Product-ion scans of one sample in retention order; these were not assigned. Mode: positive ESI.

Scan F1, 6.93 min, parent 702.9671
VERY STRONG (>50%): 365.149. MEDIUM (5-20%): 133.091,247.214,291.242,177.119,366.152,163.081,89.064,144.082. WEAK (<5%): 121.070,451.246,166.096,407.219,165.095,147.086,124.085,495.276,221.145.

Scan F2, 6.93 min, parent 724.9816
VERY STRONG (>50%): 133.090,247.214,291.242. STRONG (20-50%): 177.118,89.064,144.081,365.150,166.096,121.069,407.221,102.072,165.096. MEDIUM (5-20%): 451.248,124.085,147.086,188.110,721.495,495.273.

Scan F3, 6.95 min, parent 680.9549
VERY STRONG (>50%): 365.150,133.091. STRONG (20-50%): 247.215,337.119,177.120,291.243,89.064,366.153,166.097. MEDIUM (5-20%): 451.247,677.473,121.070,144.082,165.097,124.085,407.219,495.275,678.469.

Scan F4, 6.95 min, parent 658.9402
VERY STRONG (>50%): 133.091,247.214,177.119,291.243,89.064. STRONG (20-50%): 144.082,121.070,365.150,166.098,451.248,407.219,165.098. MEDIUM (5-20%): 147.086,495.276,102.072,221.148,124.086,188.110.

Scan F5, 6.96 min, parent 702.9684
VERY STRONG (>50%): 133.091,365.151,247.215,177.118. STRONG (20-50%): 291.242,89.064,144.083,407.221,166.097,451.247,121.070,495.275. MEDIUM (5-20%): 165.097,124.086,188.109,147.086,248.219,221.147.

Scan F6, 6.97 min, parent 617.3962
VERY STRONG (>50%): 617.391. MEDIUM (5-20%): 614.382,540.025,133.091,614.883,247.215. WEAK (<5%): 319.236,177.119,291.241,89.064,121.069,615.385,558.036,478.005,407.218,451.243,165.097,476.010.

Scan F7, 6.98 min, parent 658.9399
VERY STRONG (>50%): 365.149,133.091,247.215. STRONG (20-50%): 177.118,89.063,291.242,121.069,166.096. MEDIUM (5-20%): 407.220,366.152,144.082,451.247,165.097,495.273,221.147,147.084,146.099,102.072.

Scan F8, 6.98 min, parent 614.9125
VERY STRONG (>50%): 319.236. STRONG (20-50%): 133.091,247.214. MEDIUM (5-20%): 177.119,89.064,320.239,291.242,144.082,121.069,166.097,451.249,124.085,165.098,147.085,407.219,149.102,495.274. WEAK (<5%): 317.222.

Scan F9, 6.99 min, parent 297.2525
VERY STRONG (>50%): 169.128. STRONG (20-50%): 95.089,155.148. MEDIUM (5-20%): 81.073,109.104,135.121,93.074,279.241,107.089,170.132,127.115,67.058,121.106,137.136,153.134,149.139,119.088,79.059.

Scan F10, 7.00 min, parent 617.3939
VERY STRONG (>50%): 617.391. STRONG (20-50%): 319.235. MEDIUM (5-20%): 540.025,614.381,133.091,614.882,320.239. WEAK (<5%): 247.215,558.036,121.070,478.006,615.383,291.241,89.064,177.119,393.985,415.988,144.082.

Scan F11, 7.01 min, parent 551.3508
VERY STRONG (>50%): 551.349. MEDIUM (5-20%): 548.341,549.340,548.841,133.090,121.069. WEAK (<5%): 247.215,177.119,89.064,407.219,451.243,549.669,147.087,495.276,144.083,165.097,548.399,102.072.

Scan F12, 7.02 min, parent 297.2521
VERY STRONG (>50%): 183.144,169.128. STRONG (20-50%): 95.089,169.164,109.105,81.073. MEDIUM (5-20%): 251.246,155.150,135.120,184.147,93.073,107.089,279.242,121.105,97.103,79.059,123.122,170.131.

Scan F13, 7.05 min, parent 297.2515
VERY STRONG (>50%): 183.144. STRONG (20-50%): 95.089,169.164,153.132. MEDIUM (5-20%): 109.105,251.243,81.074,135.121,169.127,121.104,184.147,93.073,107.090,67.058,83.089,123.120. WEAK (<5%): 79.058,155.148.

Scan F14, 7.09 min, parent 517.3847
VERY STRONG (>50%): 517.385. WEAK (<5%): 515.334,133.089,89.064,177.118,121.070,247.212,144.081,451.241,227.134,495.276,407.212.

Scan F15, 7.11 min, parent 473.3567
VERY STRONG (>50%): 473.360. WEAK (<5%): 471.306,89.063,133.091,381.329,427.333,371.221,277.101,251.084,157.105,177.117,233.077,405.165,124.085.

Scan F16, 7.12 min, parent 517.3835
VERY STRONG (>50%): 517.386. WEAK (<5%): 515.332,133.090,89.063,177.118,102.069,121.068,514.312,188.109,165.093,227.138,155.105,233.074,375.212,144.078,407.218,124.082,166.093.

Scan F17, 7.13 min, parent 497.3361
VERY STRONG (>50%): 497.335. MEDIUM (5-20%): 494.327,494.826,241.222,133.090,495.331,89.063. WEAK (<5%): 177.117,144.080,207.064,85.104,319.146,71.089,251.089,242.230,166.093,371.228,472.329.

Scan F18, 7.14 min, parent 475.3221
VERY STRONG (>50%): 473.359. STRONG (20-50%): 475.319. MEDIUM (5-20%): 472.313,472.815. WEAK (<5%): 133.089,89.063.

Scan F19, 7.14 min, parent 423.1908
VERY STRONG (>50%): 423.190. STRONG (20-50%): 420.294,301.150. MEDIUM (5-20%): 371.222,421.301,353.214. WEAK (<5%): 302.155,372.226,89.063,133.085,177.120,105.037,181.004,163.057.

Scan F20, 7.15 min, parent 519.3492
VERY STRONG (>50%): 519.349,517.387. MEDIUM (5-20%): 516.342,516.839,133.090. WEAK (<5%): 89.063,144.081.

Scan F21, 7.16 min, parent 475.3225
VERY STRONG (>50%): 473.360,475.321. MEDIUM (5-20%): 472.311,472.813. WEAK (<5%): 89.063,133.091.

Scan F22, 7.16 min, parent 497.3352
VERY STRONG (>50%): 497.334. MEDIUM (5-20%): 494.326,494.825,495.331,89.064,133.091. WEAK (<5%): 241.225,177.117,251.086,144.078,319.144,333.191,277.106,289.173,71.089,166.095,419.245,124.084.

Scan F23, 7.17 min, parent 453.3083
VERY STRONG (>50%): 453.306,450.298. STRONG (20-50%): 450.800. MEDIUM (5-20%): 451.301,133.090,275.120,428.283. WEAK (<5%): 89.064,241.225,207.058,428.784,102.072,85.104,371.223,177.117,251.058,277.105,251.090.

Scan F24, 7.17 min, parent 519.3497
VERY STRONG (>50%): 519.348,517.386. MEDIUM (5-20%): 516.339,516.841,133.091. WEAK (<5%): 89.062,177.119,144.081.

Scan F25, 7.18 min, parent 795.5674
VERY STRONG (>50%): 795.568. WEAK (<5%): 793.549,133.090.

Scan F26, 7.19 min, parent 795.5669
VERY STRONG (>50%): 795.566. WEAK (<5%): 793.553,133.090.

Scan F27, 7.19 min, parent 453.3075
VERY STRONG (>50%): 453.306. STRONG (20-50%): 450.296,450.798. MEDIUM (5-20%): 451.301,133.089,89.063,275.120. WEAK (<5%): 177.118,428.285,277.104,85.106,451.799,251.085,428.784,149.066,241.226,333.201,223.068.

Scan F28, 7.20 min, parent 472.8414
VERY STRONG (>50%): 133.091,471.311. STRONG (20-50%): 239.061,177.122,89.064,251.087,233.079,450.294,427.335,207.058,289.170. MEDIUM (5-20%): 107.089,333.204,371.218,80.056,166.094,277.105,124.081.

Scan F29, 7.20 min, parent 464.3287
VERY STRONG (>50%): 133.088,89.063. STRONG (20-50%): 318.217,333.194,177.117,461.306. MEDIUM (5-20%): 85.105,289.169,166.097,419.231,127.042,385.265,71.089,433.209,97.106,283.183,462.305,434.210.

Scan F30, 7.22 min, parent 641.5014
VERY STRONG (>50%): 639.425,133.089. STRONG (20-50%): 89.062,177.117. MEDIUM (5-20%): 85.105,221.144,134.094,117.095,127.151,638.443,87.047. WEAK (<5%): 459.291,97.104,443.362,71.089,113.136,305.260,175.104.

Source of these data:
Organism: Homo sapiens
Mass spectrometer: maXis
Preparation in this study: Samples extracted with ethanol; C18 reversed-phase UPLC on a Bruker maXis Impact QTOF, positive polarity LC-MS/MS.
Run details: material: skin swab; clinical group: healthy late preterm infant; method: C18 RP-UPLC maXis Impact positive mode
